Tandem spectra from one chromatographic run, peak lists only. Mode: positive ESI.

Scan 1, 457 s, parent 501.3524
[
    274.1873;5
    337.2091;6
    443.3422;58
    444.3491;20
    499.3310;10
    499.3681;25
    501.3532;999
]

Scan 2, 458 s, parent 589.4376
[
    133.0918;6
    163.0808;15
    233.0808;7
    409.3552;25
    410.3568;8
    531.3969;12
    547.3642;11
    587.4238;34
    589.4399;999
]

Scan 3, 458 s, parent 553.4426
[
    89.0623;170
    133.0889;241
    149.0156;159
    167.0255;95
    177.1163;116
    197.1237;277
    206.1297;280
    243.1490;155
    263.2434;84
    337.2125;534
    338.2150;112
    374.2665;999
    374.7692;404
    375.2685;105
]

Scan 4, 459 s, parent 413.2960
[
    81.0718;8
    95.0885;10
    121.1023;8
    146.1082;7
    159.1192;19
    179.0070;7
    251.0862;7
    293.0800;7
    355.2883;18
    411.3108;12
    411.3737;10
    413.2971;999
]

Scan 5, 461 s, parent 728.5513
[
    197.1242;62
    206.1285;81
    243.1490;75
    337.2118;94
    374.2660;999
    374.7679;538
    375.2695;145
    377.2735;707
    378.2772;106
    393.2385;34
]

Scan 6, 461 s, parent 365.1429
[
    105.0368;105
    207.0561;39
    243.1023;70
    317.1861;42
    321.2310;37
    335.1968;186
    336.1986;33
    337.2144;32
    363.2436;32
    365.1429;999
]

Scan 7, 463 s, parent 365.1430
[
    207.0559;26
    243.1013;53
    317.1835;123
    335.1933;190
    336.1985;47
    365.1443;999
]

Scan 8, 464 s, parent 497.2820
[
    89.0630;57
    103.0407;21
    133.0894;82
    177.1177;38
    283.1785;45
    367.2158;24
    395.2110;28
    423.2024;28
    441.2198;94
    442.2183;28
    443.3442;46
    495.3228;23
    495.3614;22
    497.2827;999
]

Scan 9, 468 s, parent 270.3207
[
    71.0875;84
    85.1035;181
    95.0861;43
    270.3207;999
]

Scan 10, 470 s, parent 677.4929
[
    337.1102;293
    338.1124;45
    365.1432;624
    366.1450;101
    677.4936;999
]

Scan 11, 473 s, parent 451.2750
[
    89.0627;78
    133.0867;44
    145.1029;42
    205.1612;64
    215.1476;56
    233.1574;40
    383.3336;54
    395.2122;140
    433.3365;30
    435.3278;35
    449.2524;39
    449.3173;37
    451.2745;999
]

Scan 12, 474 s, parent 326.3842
[
    85.1030;9
    184.2107;14
    186.2254;276
    187.2323;21
    215.0241;9
    286.3140;15
    326.3850;999
]

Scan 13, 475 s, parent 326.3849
[
    95.0910;9
    105.0376;12
    184.2087;25
    186.2257;183
    187.2062;10
    187.2297;49
    326.3846;999
]

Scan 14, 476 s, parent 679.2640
[
    337.1104;486
    338.1136;78
    365.0746;38
    365.1425;999
    366.1453;237
    677.4937;786
]

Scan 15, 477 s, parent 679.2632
[
    337.1103;522
    338.1143;112
    365.1425;999
    366.1463;232
    367.1487;30
    367.2007;38
    677.4944;581
]

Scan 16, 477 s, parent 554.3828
[
    89.0607;30
    117.0931;23
    133.0882;33
    175.1355;33
    313.2087;29
    389.2559;26
    551.3759;96
    551.6411;37
    552.4022;24
    554.3828;999
]

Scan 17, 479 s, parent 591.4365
[
    411.3694;999
    412.3729;319
    413.3753;41
    429.3798;34
    589.4388;114
]

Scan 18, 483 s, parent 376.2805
[
    95.0887;86
    112.0297;545
    121.0357;191
    131.0042;183
    135.1178;84
    149.0147;306
    149.0626;133
    167.0266;240
    223.0529;437
    321.2151;169
    339.2258;999
    340.2279;185
    357.2362;406
    358.2390;143
]

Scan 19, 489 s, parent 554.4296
[
    112.0305;71
    135.1200;56
    149.0149;94
    207.1356;159
    223.0513;107
    244.1545;387
    339.2256;445
    340.2299;130
    357.2358;226
    376.2797;999
    376.7828;501
    377.2829;89
    395.2505;77
    413.2655;67
]

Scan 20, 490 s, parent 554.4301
[
    135.1199;99
    149.0138;91
    207.1370;135
    223.0538;153
    244.1563;408
    339.2260;527
    339.2954;108
    340.2299;114
    357.2375;283
    376.2808;999
    376.7823;557
    377.2858;194
    395.2552;117
    413.2635;112
]

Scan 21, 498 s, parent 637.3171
[
    147.1194;58
    239.0502;33
    337.0287;200
    393.0920;309
    394.0962;66
    469.1228;50
    525.1877;310
    526.1902;77
    581.2520;999
    582.2557;332
    583.2581;64
    637.3159;395
]

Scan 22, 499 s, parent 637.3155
[
    147.1187;87
    239.0505;46
    337.0290;283
    338.0337;33
    393.0927;397
    394.0962;70
    469.1223;59
    525.1881;339
    526.1933;92
    581.2516;999
    582.2545;323
    583.2583;65
    637.3148;406
]

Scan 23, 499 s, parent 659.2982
[
    337.1049;40
    582.2557;21
    583.2590;38
    639.3198;24
    656.4249;24
    657.4675;255
    659.2975;999
]

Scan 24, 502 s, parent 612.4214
[
    117.0936;24
    175.1304;18
    186.1263;22
    283.2675;32
    315.0998;24
    317.1703;19
    609.3519;91
    609.9185;24
    610.3506;58
    612.4246;999
]

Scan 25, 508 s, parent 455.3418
[
    140.0694;46
    149.0635;43
    149.1367;43
    185.1404;32
    437.3491;58
    453.3441;101
    455.3413;999
]

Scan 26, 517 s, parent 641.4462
[
    117.0918;28
    157.1049;13
    175.1331;14
    186.1279;15
    305.1582;21
    331.2124;11
    337.1081;19
    389.2520;12
    447.2963;19
    505.3398;24
    563.3854;18
    621.4244;18
    639.4341;16
    641.4438;999
]

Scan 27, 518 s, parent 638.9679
[
    87.0458;394
    117.0922;766
    157.1236;397
    175.1347;999
    233.1776;358
    331.2137;446
    337.1107;340
    389.2579;463
    447.2956;348
    505.3383;979
    563.3890;485
    621.4266;389
    635.4611;340
    637.4322;348
]

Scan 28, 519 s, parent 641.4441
[
    117.0937;27
    157.1265;15
    175.1368;29
    186.1267;14
    233.1776;15
    305.1599;20
    313.2023;27
    389.2498;26
    447.2902;25
    505.3454;30
    563.3902;15
    621.4150;16
    639.4315;26
    641.4450;999
]

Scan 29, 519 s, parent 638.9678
[
    115.0765;509
    117.0935;862
    175.1336;482
    186.1258;437
    233.1800;653
    313.2042;536
    389.2523;676
    447.2985;999
    505.3318;517
    635.4506;631
    635.4899;505
    636.4879;498
    637.3562;490
    637.4459;870
]

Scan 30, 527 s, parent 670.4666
[
    73.0663;20
    117.0921;32
    149.0610;32
    186.1291;21
    283.2630;25
    311.2973;31
    337.1135;27
    389.2585;22
    447.2974;50
    667.5119;70
    668.5209;56
    670.4660;999
]

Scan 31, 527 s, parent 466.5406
[
    368.3587;50
    466.5414;999
]

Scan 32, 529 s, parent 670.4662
[
    117.0920;30
    175.1360;23
    186.1252;11
    233.1795;14
    313.2043;11
    389.2526;20
    447.2998;23
    505.3424;35
    563.3845;22
    621.4347;11
    667.4384;11
    667.5101;23
    668.5269;16
    670.4655;999
]

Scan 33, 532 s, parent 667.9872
[
    117.0928;202
    175.1350;161
    186.1276;103
    233.1775;84
    312.2919;119
    389.2591;152
    447.3013;152
    505.3440;86
    524.5112;999
    525.5127;367
    563.3816;145
    621.4254;101
    664.4708;107
    665.5004;202
]

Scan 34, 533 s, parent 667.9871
[
    115.0772;179
    117.0913;157
    175.1339;91
    186.1279;100
    312.2931;140
    331.2193;105
    337.1087;100
    389.2602;85
    447.2973;130
    505.3409;136
    524.5115;999
    525.5146;395
    664.4818;104
    665.5035;233
]

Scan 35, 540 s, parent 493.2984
[
    491.3784;114
    493.2995;999
]

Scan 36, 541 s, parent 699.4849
[
    117.0929;26
    157.1062;18
    175.1351;44
    184.0753;25
    233.1782;21
    311.2964;16
    389.2541;31
    447.2948;38
    505.3382;31
    563.3852;23
    621.4265;15
    679.4698;17
    697.4816;16
    699.4868;999
]

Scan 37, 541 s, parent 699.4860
[
    99.0819;17
    117.0929;35
    157.1072;18
    175.1357;40
    233.1771;26
    331.2153;19
    389.2541;31
    447.2951;24
    505.3397;32
    563.3834;26
    621.4236;27
    679.4683;28
    697.4911;25
    699.4850;999
]

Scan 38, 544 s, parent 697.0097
[
    115.0759;535
    117.0926;952
    157.1057;545
    175.1350;999
    233.1798;426
    313.2044;380
    389.2580;491
    447.2958;927
    505.3429;419
    563.3848;403
    621.4268;539
    679.4645;613
    694.4674;403
    695.4912;477
]

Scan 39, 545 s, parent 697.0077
[
    115.0781;844
    117.0918;999
    157.1065;610
    175.1342;711
    186.1263;361
    311.2944;443
    349.1900;347
    389.2545;940
    447.2943;816
    505.3408;705
    563.3748;587
    679.4655;500
    694.4698;375
    695.4604;350
]

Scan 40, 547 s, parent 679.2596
[
    312.2929;104
    337.1081;397
    338.1104;88
    365.1395;831
    366.1428;191
    520.5136;47
    538.5258;999
    539.5292;355
    540.5322;58
    677.4531;35
]

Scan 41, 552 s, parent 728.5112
[
    117.0922;47
    175.1339;36
    389.2558;39
    447.2902;33
    505.3402;42
    563.3849;33
    621.4270;32
    724.9766;35
    725.5062;229
    725.8435;257
    726.1783;177
    726.5162;84
    726.8456;31
    728.5096;999
]

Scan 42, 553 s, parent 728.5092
[
    117.0933;37
    175.1345;42
    186.1261;34
    389.2546;27
    447.2995;42
    505.3387;31
    563.3832;29
    621.4298;22
    725.5116;127
    725.8425;144
    726.1723;100
    726.5119;46
    726.8464;27
    728.5078;999
]

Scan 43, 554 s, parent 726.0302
[
    117.0919;733
    157.1040;344
    157.1244;351
    175.1332;316
    186.1250;312
    233.1797;306
    389.2548;630
    447.2975;536
    505.3385;390
    582.5543;304
    621.4297;374
    723.4008;999
    723.5139;314
    724.4086;373
]

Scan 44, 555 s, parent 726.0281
[
    117.0922;666
    157.1051;511
    175.1354;425
    186.1259;368
    233.1773;365
    337.1106;701
    389.2572;685
    447.2999;589
    505.3387;434
    582.5526;308
    621.4252;329
    679.4673;322
    723.4025;999
    724.4099;465
]

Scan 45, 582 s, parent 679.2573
[
    337.1069;478
    338.1108;73
    365.1390;999
    366.1428;226
    367.1455;35
    538.5242;39
]

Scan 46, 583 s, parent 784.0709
[
    99.0821;297
    117.0910;659
    157.1214;498
    175.1341;999
    184.0749;314
    233.1767;307
    331.2113;415
    389.2513;609
    447.2963;457
    505.3400;725
    563.3826;522
    621.4156;432
    679.4623;424
    737.5046;554
]

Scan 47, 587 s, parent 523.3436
[
    171.1405;22
    521.4221;35
    523.3450;999
]

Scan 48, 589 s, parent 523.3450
[
    171.1402;46
    235.1410;37
    520.4149;35
    521.4163;46
    523.3438;999
]

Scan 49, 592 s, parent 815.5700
[
    117.0911;42
    157.1199;22
    175.1336;39
    186.1253;24
    331.2057;25
    389.2551;46
    447.2957;55
    505.3387;78
    563.3803;57
    621.4208;49
    679.4703;28
    737.5103;38
    795.5421;30
    815.5710;999
]

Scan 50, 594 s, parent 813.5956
[
    115.0763;383
    117.0926;515
    157.1024;265
    175.1352;731
    186.1269;483
    313.2025;330
    389.2509;601
    447.2964;484
    505.3423;712
    563.3826;999
    621.4266;387
    679.4626;603
    737.5016;297
    738.5287;314
]

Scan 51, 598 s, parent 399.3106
[
    115.9627;109
    133.9750;67
    397.2974;84
    399.3112;999
]

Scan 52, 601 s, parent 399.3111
[
    105.0704;42
    115.9659;76
    132.0810;79
    133.0881;38
    150.0926;340
    396.4575;71
    399.3108;999
]

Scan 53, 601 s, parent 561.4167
[
    275.1280;57
    282.2821;96
    310.3122;42
    337.1057;52
    389.2508;49
    559.4038;53
    561.4164;999
]

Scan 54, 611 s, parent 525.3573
[
    506.4974;35
    522.5656;129
    522.6028;100
    523.5699;42
    523.6025;48
    525.3597;999
]

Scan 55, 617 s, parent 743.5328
[
    117.0923;999
    157.1051;862
    175.1343;736
    438.2885;777
    447.2992;496
    467.3116;675
    496.3323;769
    505.3361;739
    525.8560;468
    554.8812;685
    563.3779;612
    612.4193;503
    679.4692;592
    737.5004;815
]

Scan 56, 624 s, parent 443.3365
[
    177.0322;55
    179.0675;91
    259.0391;46
    315.0983;51
    333.1101;56
    389.1695;111
    441.3221;49
    443.3375;999
]

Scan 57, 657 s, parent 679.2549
[
    337.1064;492
    338.1241;55
    365.1385;999
    366.1419;197
]

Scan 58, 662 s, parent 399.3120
[
    93.0720;41
    115.9663;41
    147.1203;39
    175.1461;59
    189.0070;42
    396.4238;326
    397.4258;245
    399.3087;999
]

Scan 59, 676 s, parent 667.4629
[
    117.0919;68
    133.9773;40
    175.1341;42
    313.2010;47
    339.2892;62
    371.2388;55
    380.2520;42
    409.2736;60
    438.2869;44
    447.2914;83
    505.3365;62
    563.3740;47
    621.4274;64
    667.4608;999
]

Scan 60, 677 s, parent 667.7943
[
    117.0913;84
    186.1290;42
    380.2388;53
    389.2521;90
    409.2690;99
    438.2916;58
    447.2936;79
    467.3076;47
    467.8113;42
    496.3364;51
    505.3395;43
    563.3777;63
    621.4235;68
    667.7951;999
]

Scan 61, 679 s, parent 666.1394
[
    117.0905;376
    438.2928;314
    438.7977;309
    447.2960;401
    495.2672;999
    496.2740;458
    496.3356;279
    505.3359;483
    551.3333;862
    552.3342;415
    563.3832;534
    607.3923;394
    662.5479;270
    663.4606;357
]

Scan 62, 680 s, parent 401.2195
[
    116.9718;112
    133.9755;106
    147.1170;242
    191.1453;211
    248.0729;252
    250.0679;124
    264.1044;230
    266.0939;122
    271.1095;152
    352.6808;754
    353.1828;259
    353.6818;444
    354.1780;151
    399.3108;999
]

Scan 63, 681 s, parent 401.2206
[
    115.9643;105
    147.1190;227
    191.1433;176
    210.0377;90
    248.0691;213
    250.0674;121
    264.1050;192
    271.1120;215
    324.6519;127
    352.6816;861
    353.1825;274
    353.6796;314
    354.1874;154
    399.3087;999
]

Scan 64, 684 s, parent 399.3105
[
    115.9634;66
    116.9715;49
    117.9576;41
    133.9769;46
    147.1185;48
    248.0736;36
    250.0574;35
    352.6806;169
    353.6916;35
    399.3094;999
]

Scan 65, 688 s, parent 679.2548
[
    337.1063;494
    338.1108;98
    365.1375;999
    366.1436;205
    367.1403;41
    447.2880;33
]

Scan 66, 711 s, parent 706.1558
[
    233.1748;41
    365.1368;999
    366.1428;169
    409.2647;76
    438.2856;85
    447.2987;66
    467.3112;49
    496.3370;46
    525.3611;55
    525.8569;49
    583.4031;41
    621.4282;75
    679.4675;59
    706.1529;554
]

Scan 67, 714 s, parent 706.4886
[
    117.0927;36
    233.1763;36
    365.1365;854
    366.1422;175
    367.1408;32
    380.2465;33
    389.2480;74
    409.2655;60
    467.3107;55
    496.3305;80
    505.3417;40
    563.3775;43
    583.3867;32
    706.4880;999
]

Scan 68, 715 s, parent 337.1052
[
    115.9640;32
    130.9998;35
    174.1174;31
    335.1516;29
    335.1826;159
    337.1070;999
]

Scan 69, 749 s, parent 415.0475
[
    105.0340;306
    149.0597;999
    150.0622;90
    150.9830;115
    168.9965;53
    177.0012;30
    195.0087;52
    212.9854;125
    220.9926;30
    230.9948;65
    239.0004;133
    283.0262;247
    413.3319;31
]

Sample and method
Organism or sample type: Homo sapiens
Acquired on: maXis
Preparation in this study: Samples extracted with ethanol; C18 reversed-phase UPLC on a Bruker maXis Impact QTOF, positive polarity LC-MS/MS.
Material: feces
Method: C18 RP-UPLC maXis Impact positive mode
Clinical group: healthy late preterm infant
